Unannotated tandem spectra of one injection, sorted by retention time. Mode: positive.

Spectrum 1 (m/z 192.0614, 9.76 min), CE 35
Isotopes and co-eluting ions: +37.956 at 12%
(126.9586, 0.09) (135.9563, 0.26) (146.0132, 0.15) (148.1129, 0.11) (149.0900, 0.11)
(151.0147, 1.00) (152.0702, 0.10) (155.9562, 0.15) (164.0196, 0.74) (168.9940, 0.59)
(172.8607, 0.12) (173.9822, 0.23) (175.0908, 0.08) (181.0490, 0.40)

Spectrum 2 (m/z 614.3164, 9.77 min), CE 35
(567.9380, 1.00) (568.9417, 0.05) (584.4557, 0.14) (585.4038, 0.40) (586.6658, 0.07)

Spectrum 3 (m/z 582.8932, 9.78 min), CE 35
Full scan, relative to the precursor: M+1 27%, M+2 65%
(467.0561, 0.15) (468.0576, 0.22) (469.1271, 0.40) (485.9027, 0.08) (486.8129, 0.08)
(510.0834, 0.07) (525.0117, 0.74) (525.9624, 0.49) (527.0898, 0.32) (536.9187, 1.00)
(538.0082, 0.06) (554.2361, 0.11) (554.8983, 0.06) (564.9999, 0.25)

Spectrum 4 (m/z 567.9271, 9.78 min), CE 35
(450.9996, 0.15) (452.0621, 0.28) (453.0026, 1.00) (454.0229, 0.98) (468.3583, 0.07)
(469.4195, 0.12) (470.5071, 0.46) (538.9141, 0.05) (539.9178, 0.08)

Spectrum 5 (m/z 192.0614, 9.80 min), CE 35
(122.0269, 0.04) (147.8554, 0.24) (150.9999, 1.00) (164.0437, 0.49) (164.9245, 0.06)
(169.0199, 0.07) (174.1297, 0.39) (175.0005, 0.05) (179.9427, 0.17) (182.8034, 0.08)

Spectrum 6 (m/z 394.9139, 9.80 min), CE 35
(265.2581, 0.16) (279.2573, 0.23) (281.1794, 0.81) (298.9875, 0.15) (336.9226, 0.31)
(348.1622, 0.26) (349.2479, 0.53) (351.4353, 0.72) (353.2332, 0.51) (359.1277, 0.23)
(367.2335, 0.21) (370.7998, 0.26) (377.0116, 1.00) (382.7351, 0.27)

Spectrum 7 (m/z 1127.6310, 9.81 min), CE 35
(582.6062, 0.18) (754.9301, 0.26) (783.9551, 0.15) (883.0846, 0.11) (894.6577, 0.14)
(896.0999, 0.18) (896.9539, 0.16) (897.8156, 0.23) (898.6821, 0.29) (900.0631, 0.38)
(981.6484, 0.16) (1011.4341, 0.46) (1012.6346, 1.00) (1083.0938, 0.13)

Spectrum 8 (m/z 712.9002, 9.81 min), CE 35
(370.2676, 0.10) (596.9581, 0.31) (598.2973, 0.74) (598.9442, 1.00) (624.5253, 0.08)
(638.9084, 0.28) (639.7363, 0.07) (655.6165, 0.19) (667.2396, 0.24) (680.5178, 0.10)
(684.9575, 0.08) (686.7093, 0.12) (689.2874, 0.12) (694.6585, 0.19)

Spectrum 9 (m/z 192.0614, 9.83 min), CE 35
(93.9485, 0.11) (104.9565, 0.18) (120.0406, 0.24) (132.0829, 0.18) (135.9226, 0.13)
(148.0523, 1.00) (149.1551, 0.08) (151.0819, 0.22) (155.0986, 0.08) (161.9103, 0.12)
(164.1880, 0.42) (166.1238, 0.13) (168.9705, 0.52) (181.0595, 0.36)

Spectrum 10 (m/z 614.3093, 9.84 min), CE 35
(566.9199, 0.04) (567.9285, 1.00) (568.9313, 0.10) (583.7797, 0.07) (584.6026, 0.15)
(585.4516, 0.47) (586.6665, 0.08)

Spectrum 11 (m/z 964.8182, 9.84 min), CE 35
(639.0375, 0.37) (640.0632, 0.18) (642.0438, 0.34) (643.2355, 0.31) (732.9155, 0.20)
(850.1693, 0.92) (850.9133, 1.00) (868.1303, 0.18) (887.0551, 0.23) (908.7102, 0.17)
(913.0295, 0.16) (917.7802, 0.63) (918.7296, 0.38) (941.5928, 0.33)

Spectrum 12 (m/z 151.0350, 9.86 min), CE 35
(109.8983, 1.00) (127.9227, 0.06)

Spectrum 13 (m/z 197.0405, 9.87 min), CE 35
(127.1228, 0.04) (139.0306, 0.05) (151.0812, 0.47) (152.9567, 0.23) (155.0999, 0.19)
(156.0254, 1.00) (169.1075, 0.21) (173.0399, 0.04) (173.8501, 0.21) (174.9164, 0.05)
(179.1228, 0.13)

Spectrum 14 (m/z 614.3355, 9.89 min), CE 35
(567.9493, 1.00) (568.8895, 0.16) (584.3313, 0.09) (585.3138, 0.45) (586.3961, 0.06)

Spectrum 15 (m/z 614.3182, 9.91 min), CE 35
(567.8976, 1.00) (569.0286, 0.06) (584.4776, 0.09) (585.1464, 0.25) (585.7679, 0.23)

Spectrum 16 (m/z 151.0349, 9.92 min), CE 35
(109.9462, 1.00) (127.8432, 0.07)

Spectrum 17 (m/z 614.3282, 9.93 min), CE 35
(567.9471, 1.00) (569.0594, 0.12) (584.0634, 0.04) (585.2922, 0.63) (586.6989, 0.05)

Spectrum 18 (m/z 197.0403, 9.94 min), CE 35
(150.9702, 0.22) (151.8437, 0.07) (153.0332, 0.31) (155.9219, 1.00) (168.9371, 0.15)
(174.0413, 0.09) (179.0591, 0.08)

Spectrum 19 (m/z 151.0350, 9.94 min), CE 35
(109.9048, 1.00) (127.9103, 0.07)

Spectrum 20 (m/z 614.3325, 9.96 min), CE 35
(567.9070, 1.00) (569.0182, 0.17) (584.7745, 0.19) (585.5488, 0.34) (586.6243, 0.07)

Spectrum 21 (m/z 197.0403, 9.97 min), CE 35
(150.9022, 0.11) (153.0259, 0.22) (154.9826, 0.13) (155.9593, 1.00) (169.0911, 0.12)
(173.9167, 0.17) (179.1089, 0.13)

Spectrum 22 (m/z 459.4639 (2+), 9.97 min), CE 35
(235.0422, 0.73) (343.0938, 0.32) (344.0573, 0.29) (345.0917, 0.43) (347.1376, 1.00)
(360.9619, 0.17) (385.9249, 0.22) (413.2024, 0.41) (414.1355, 0.17) (431.0117, 0.64)
(431.9907, 0.39) (441.1457, 0.32) (444.2523, 0.43) (450.0506, 0.16)

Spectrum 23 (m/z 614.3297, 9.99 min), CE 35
(567.9080, 1.00) (568.9993, 0.12) (584.3035, 0.10) (585.0250, 0.22) (585.6794, 0.27)

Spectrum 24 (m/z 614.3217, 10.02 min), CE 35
(567.9097, 1.00) (568.9709, 0.12) (584.1104, 0.08) (584.7659, 0.07) (585.5222, 0.43)
(586.5263, 0.06)

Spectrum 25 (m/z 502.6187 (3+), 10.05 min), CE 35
(386.1236, 0.13) (387.0620, 0.15) (388.1730, 0.48) (389.0008, 0.34) (404.0504, 0.14)
(428.9029, 0.15) (445.1465, 1.00) (446.0113, 0.19) (455.9235, 0.76) (457.0697, 0.59)
(473.3214, 0.35) (473.9881, 0.20) (475.0127, 0.76) (493.1267, 0.20)

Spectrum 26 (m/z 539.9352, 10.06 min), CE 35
(425.0837, 0.10) (426.0942, 0.06) (493.0506, 0.77) (494.0176, 1.00) (510.8996, 0.47)
(511.9472, 0.59)

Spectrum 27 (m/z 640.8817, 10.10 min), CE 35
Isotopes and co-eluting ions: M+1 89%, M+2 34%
(411.0327, 0.04) (412.0273, 0.05) (412.9913, 0.06) (524.9797, 0.27) (525.9940, 0.69)
(526.9262, 1.00)

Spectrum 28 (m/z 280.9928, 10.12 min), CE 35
(167.0157, 0.22) (183.0139, 0.36) (223.9918, 0.28) (235.0953, 0.83) (236.9742, 1.00)
(238.0634, 0.17) (240.0418, 0.78) (253.1043, 0.91) (255.0381, 0.18) (259.9810, 0.23)
(263.1340, 0.33) (265.1542, 0.55) (268.9822, 0.24) (270.0114, 0.22)

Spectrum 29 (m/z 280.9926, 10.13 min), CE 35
(182.9417, 0.28) (194.9754, 0.13) (224.0490, 0.13) (235.1440, 0.30) (237.0160, 0.84)
(237.9808, 0.32) (239.1279, 0.57) (240.1289, 0.24) (251.2307, 0.17) (252.9511, 1.00)
(263.0290, 0.85) (265.1044, 0.19) (266.1510, 0.20) (270.8066, 0.18)

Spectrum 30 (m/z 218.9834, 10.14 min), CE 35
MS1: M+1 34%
(200.8364, 1.00)

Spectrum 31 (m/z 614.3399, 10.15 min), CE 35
(567.2922, 0.07) (567.9832, 1.00) (568.8781, 0.10) (584.1591, 0.09) (584.8589, 0.18)
(585.5496, 0.35) (586.7382, 0.06)

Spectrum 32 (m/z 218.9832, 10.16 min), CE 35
(200.8554, 1.00)

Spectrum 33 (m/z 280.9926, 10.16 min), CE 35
(182.9013, 0.16) (235.0720, 0.62) (237.0179, 0.99) (239.0258, 0.20) (239.9476, 0.27)
(251.0939, 0.15) (252.9014, 0.49) (254.0807, 0.13) (258.0877, 0.18) (260.0431, 0.11)
(262.0252, 0.12) (262.9247, 1.00) (265.1477, 0.22) (272.7491, 0.16)

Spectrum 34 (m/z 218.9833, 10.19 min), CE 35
(200.8696, 1.00)

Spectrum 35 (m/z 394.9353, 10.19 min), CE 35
(279.2570, 0.43) (281.0645, 1.00) (338.2462, 0.34) (348.9842, 0.23) (350.2408, 0.23)
(351.0342, 0.56) (353.2973, 0.44) (358.9892, 0.26) (366.9733, 0.48) (368.2915, 0.24)
(372.0674, 0.19) (376.1413, 0.27) (377.0399, 0.95) (378.1718, 0.22)

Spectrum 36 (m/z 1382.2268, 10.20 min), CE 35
(1235.8768, 1.00)

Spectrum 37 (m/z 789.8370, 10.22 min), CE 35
(560.9656, 0.22) (641.0845, 0.34) (642.1359, 0.22) (643.9985, 1.00) (645.1998, 0.35)
(659.8163, 0.13) (673.6732, 0.27) (675.0944, 0.68) (675.9420, 0.72) (716.9989, 0.11)
(743.4657, 0.45) (744.1943, 0.13) (761.9841, 0.24) (780.1896, 0.21)

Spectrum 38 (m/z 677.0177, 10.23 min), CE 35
(524.0001, 0.50) (527.1180, 0.41) (528.1743, 0.58) (530.9080, 0.29) (532.0588, 0.21)
(562.0701, 0.60) (563.0551, 0.58) (579.4082, 0.40) (603.9542, 1.00) (633.1305, 0.23)
(634.1608, 0.26) (649.0906, 0.46) (651.0817, 0.22) (668.0688, 0.29)

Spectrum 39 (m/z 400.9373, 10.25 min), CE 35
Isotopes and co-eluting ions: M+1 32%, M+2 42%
(287.0247, 0.29) (304.7306, 0.06) (326.9664, 0.06) (354.0338, 0.06) (354.9652, 1.00)
(356.7491, 0.06) (359.9863, 0.24) (372.8225, 0.59) (377.8607, 0.04) (382.8997, 0.18)

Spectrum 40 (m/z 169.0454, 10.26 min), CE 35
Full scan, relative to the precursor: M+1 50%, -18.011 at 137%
(127.9388, 1.00) (145.9179, 0.07)

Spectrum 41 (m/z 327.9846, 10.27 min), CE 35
(153.1040, 0.21) (213.9887, 0.55) (215.0892, 0.33) (269.0353, 0.64) (270.2317, 0.25)
(271.1933, 0.20) (282.1082, 0.34) (284.0505, 0.20) (286.9998, 1.00) (300.3097, 0.15)
(300.9826, 0.15) (308.9758, 0.38) (309.9585, 0.91) (311.0945, 0.49)

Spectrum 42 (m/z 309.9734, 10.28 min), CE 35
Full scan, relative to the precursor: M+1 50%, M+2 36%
(268.9677, 1.00) (286.0456, 0.07) (286.9103, 0.12) (291.1932, 0.05)

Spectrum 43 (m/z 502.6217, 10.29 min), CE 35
(386.0725, 0.15) (386.9410, 0.14) (387.9119, 0.28) (389.0908, 0.65) (405.2964, 0.14)
(411.4343, 0.09) (455.9724, 1.00) (456.9561, 0.16) (461.2567, 0.11) (473.5285, 0.60)
(475.2049, 0.16) (484.0218, 0.12) (484.9660, 0.26) (491.8372, 0.11)

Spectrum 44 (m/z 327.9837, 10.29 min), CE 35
(182.9253, 0.17) (214.0321, 0.27) (215.0832, 0.50) (268.9817, 0.90) (271.2191, 0.15)
(282.0673, 0.32) (283.0146, 0.20) (286.9270, 1.00) (304.7773, 0.16) (309.3436, 0.24)
(310.1283, 0.62) (311.0143, 0.41) (313.7260, 0.22) (318.6591, 0.26)

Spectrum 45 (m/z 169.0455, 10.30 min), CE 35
(127.9306, 1.00) (145.8671, 0.07)

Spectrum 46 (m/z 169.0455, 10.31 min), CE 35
(127.9925, 1.00) (145.9626, 0.07)

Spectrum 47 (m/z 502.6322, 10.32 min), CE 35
(388.0273, 0.22) (389.1489, 0.65) (429.1966, 0.21) (454.3816, 0.14) (456.0039, 1.00)
(456.9890, 0.75) (458.5605, 0.11) (461.0919, 0.20) (473.6850, 0.24) (475.2078, 0.25)
(479.2401, 0.19) (483.9352, 0.35) (485.0636, 0.27) (490.7195, 0.17)

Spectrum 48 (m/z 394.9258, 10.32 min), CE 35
(280.8931, 0.31) (337.0209, 0.33) (339.1779, 0.19) (340.1865, 0.20) (349.1744, 0.48)
(351.1898, 0.49) (353.3095, 1.00) (354.1011, 0.39) (358.1703, 0.21) (359.1336, 0.28)
(366.4102, 0.22) (370.8047, 0.56) (372.3354, 0.22) (376.6784, 0.77)

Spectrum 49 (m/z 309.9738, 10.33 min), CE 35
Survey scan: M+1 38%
(264.0272, 0.04) (267.1367, 0.04) (268.2426, 0.12) (268.9638, 1.00) (273.1109, 0.11)
(286.1689, 0.09) (286.9257, 0.10) (291.1690, 0.37) (292.1744, 0.09) (297.0683, 0.04)

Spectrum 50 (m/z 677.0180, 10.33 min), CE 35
(449.0460, 0.28) (541.6444, 0.22) (563.3873, 0.53) (583.8956, 0.26) (584.7975, 0.25)
(596.5136, 0.58) (603.8671, 0.29) (616.2092, 0.82) (634.1539, 0.30) (637.1904, 0.26)
(639.7291, 0.44) (649.1895, 0.28) (659.1054, 1.00) (661.8365, 0.45)

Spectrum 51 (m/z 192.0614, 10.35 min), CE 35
(84.0608, 0.08) (119.0282, 0.12) (135.9845, 0.10) (148.0134, 0.21) (149.1219, 0.08)
(149.9513, 0.33) (151.0067, 1.00) (156.1554, 0.71) (163.9656, 0.52) (169.0689, 0.17)
(173.8342, 0.56) (176.9784, 0.16) (180.0939, 0.20) (183.1257, 0.11)

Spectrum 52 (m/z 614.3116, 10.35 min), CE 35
(347.7280, 0.04) (489.1744, 0.05) (498.3691, 0.11) (500.2199, 0.17) (500.9200, 0.07)
(567.9830, 1.00) (568.9300, 0.23) (577.6546, 0.05) (584.8671, 0.26) (585.9395, 0.11)
(586.6179, 0.05) (591.2084, 0.07) (600.2272, 0.07)

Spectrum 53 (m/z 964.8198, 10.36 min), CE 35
(375.1310, 0.45) (712.7919, 0.28) (737.1323, 0.08) (761.9466, 0.19) (823.8683, 0.40)
(851.3541, 0.16) (898.2314, 1.00) (918.3694, 0.37) (941.0961, 0.26) (946.2245, 0.26)

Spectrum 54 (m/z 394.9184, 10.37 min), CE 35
(248.1355, 0.92) (279.2723, 0.45) (340.1073, 0.28) (349.1375, 0.37) (350.8293, 0.48)
(353.2256, 0.77) (354.2676, 0.54) (358.1644, 0.33) (371.4013, 0.75) (373.2461, 0.36)
(374.1275, 0.42) (383.3860, 0.41) (385.3479, 1.00) (386.1365, 0.43)

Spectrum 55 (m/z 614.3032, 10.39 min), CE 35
(384.4185, 0.10) (498.3519, 0.20) (500.4133, 0.44) (501.1328, 0.13) (527.1521, 0.08)
(553.5703, 0.11) (568.1432, 1.00) (569.2141, 0.12) (585.4294, 0.34) (587.2288, 0.14)
(595.8785, 0.33) (596.7708, 0.08) (600.0616, 0.14) (608.4282, 0.10)

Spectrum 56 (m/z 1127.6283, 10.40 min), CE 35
(1035.2468, 1.00) (1081.6781, 0.67)

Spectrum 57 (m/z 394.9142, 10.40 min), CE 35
(248.2455, 0.34) (282.9757, 0.14) (340.4057, 0.25) (349.2833, 0.22) (351.3557, 0.22)
(354.1643, 0.19) (362.2365, 0.15) (371.6790, 0.38) (374.2439, 0.15) (375.1226, 0.16)
(377.0232, 1.00) (380.6980, 0.14) (385.6779, 0.41) (386.7348, 0.14)

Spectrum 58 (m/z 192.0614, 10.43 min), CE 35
(83.9517, 0.05) (118.9101, 0.06) (136.0472, 0.08) (146.0192, 0.04) (147.1465, 0.06)
(149.9946, 0.24) (150.9539, 1.00) (156.0734, 0.31) (163.9558, 0.24) (168.9294, 0.06)
(171.2187, 0.32) (174.0328, 0.41) (176.9712, 0.06) (179.8044, 0.11)

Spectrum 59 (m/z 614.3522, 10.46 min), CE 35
(459.1827, 0.09) (483.5801, 0.09) (516.6265, 0.07) (568.3552, 0.27) (578.4605, 0.07)
(587.1374, 0.12) (590.8718, 1.00) (591.5880, 0.20) (593.8674, 0.33) (596.2776, 0.30)
(599.0678, 0.12) (602.0562, 0.36) (604.7664, 0.12) (612.3901, 0.14)

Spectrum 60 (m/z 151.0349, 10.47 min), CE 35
(109.9173, 1.00) (127.9076, 0.06)

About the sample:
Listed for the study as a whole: Petroselinum crispum, blank sample
Mass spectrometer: LTQ-FT (Thermo Fisher Scientific)
Sample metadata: cultivar: Paramount; organism: Petroselinum crispum; tissue: root
Data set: LC-MS analysis of parsley
